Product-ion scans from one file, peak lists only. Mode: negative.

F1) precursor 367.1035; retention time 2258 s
tall (>30%): m/z 193.0165
medium (5-30%): m/z 133.9856

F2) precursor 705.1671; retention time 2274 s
tall (>30%): m/z 513.2191
medium (5-30%): m/z 514.2154

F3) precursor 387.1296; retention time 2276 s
tall (>30%): m/z 178.9366
medium (5-30%): m/z 341.2630
short (<5%): m/z 142.9607 160.8921

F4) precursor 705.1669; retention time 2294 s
tall (>30%): m/z 513.2462
medium (5-30%): m/z 514.2987

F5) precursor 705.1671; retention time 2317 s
tall (>30%): m/z 513.2262

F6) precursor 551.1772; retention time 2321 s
tall (>30%): m/z 193.0360 389.1423
medium (5-30%): m/z 195.0614 341.1658

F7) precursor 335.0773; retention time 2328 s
tall (>30%): m/z 161.0895 179.0724 291.1476
medium (5-30%): m/z 135.0462 136.9335 289.1185
short (<5%): m/z 154.9945 247.1384 317.1599

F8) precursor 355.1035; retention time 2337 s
tall (>30%): m/z 223.0652
medium (5-30%): m/z 164.0525 179.0257 208.0870

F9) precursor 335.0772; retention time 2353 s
tall (>30%): m/z 160.9931 178.9977 289.1141 291.1706
medium (5-30%): m/z 135.0118 137.0361
short (<5%): m/z 317.2214

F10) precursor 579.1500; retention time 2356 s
tall (>30%): m/z 289.1279
medium (5-30%): m/z 245.1810 533.2651

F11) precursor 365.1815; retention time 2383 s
tall (>30%): m/z 203.1111
medium (5-30%): m/z 157.1275 199.2363 245.2441

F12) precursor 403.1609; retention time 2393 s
tall (>30%): m/z 241.1233
medium (5-30%): m/z 197.1106 357.2000

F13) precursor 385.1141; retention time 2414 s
tall (>30%): m/z 267.1348

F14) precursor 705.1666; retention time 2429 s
tall (>30%): m/z 513.2686
medium (5-30%): m/z 514.2509

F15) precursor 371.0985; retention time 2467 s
tall (>30%): m/z 249.0993
medium (5-30%): m/z 231.0517
short (<5%): m/z 167.0089

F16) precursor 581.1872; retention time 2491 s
tall (>30%): m/z 419.1580
medium (5-30%): m/z 223.1165 420.1633
short (<5%): m/z 195.1458

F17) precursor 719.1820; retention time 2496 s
tall (>30%): m/z 527.2765

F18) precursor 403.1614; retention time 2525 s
tall (>30%): m/z 223.1046
medium (5-30%): m/z 179.0364 224.1932

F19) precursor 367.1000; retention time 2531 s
tall (>30%): m/z 191.0255
short (<5%): m/z 193.0907

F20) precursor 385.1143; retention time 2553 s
tall (>30%): m/z 267.1194
medium (5-30%): m/z 249.1560 268.1155

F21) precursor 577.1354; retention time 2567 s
tall (>30%): m/z 407.1775 425.1758
medium (5-30%): m/z 287.0858 289.1898 451.2684 559.3363
short (<5%): m/z 299.1121

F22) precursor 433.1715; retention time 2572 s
tall (>30%): m/z 249.0682
medium (5-30%): m/z 183.0560 231.1575 267.1368 415.3417

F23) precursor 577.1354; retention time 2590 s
tall (>30%): m/z 407.2503 425.2004 451.3177
medium (5-30%): m/z 287.1961 289.1817 299.1651 500.3781 559.2321

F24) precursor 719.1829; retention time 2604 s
tall (>30%): m/z 527.2545

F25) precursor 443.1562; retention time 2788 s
tall (>30%): m/z 235.2094

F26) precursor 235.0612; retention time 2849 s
tall (>30%): m/z 217.0547
medium (5-30%): m/z 173.0525 191.1376

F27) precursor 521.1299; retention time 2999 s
tall (>30%): m/z 399.2048

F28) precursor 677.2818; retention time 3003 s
tall (>30%): m/z 617.4039 645.3990 646.4136 659.3720
medium (5-30%): m/z 520.3465 521.3818 585.3907 586.4882 618.4259 627.3747 628.4561 660.4442

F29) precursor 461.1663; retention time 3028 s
tall (>30%): m/z 249.1236 267.1347
medium (5-30%): m/z 153.0499 211.2143 231.1076 250.2024 268.1145 385.2673 429.2851 430.3244 443.2163

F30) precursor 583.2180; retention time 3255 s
tall (>30%): m/z 369.2879 535.3298 536.3274
medium (5-30%): m/z 357.2864 370.2864 565.0991
short (<5%): m/z 358.3582

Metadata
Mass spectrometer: LTQ-FT
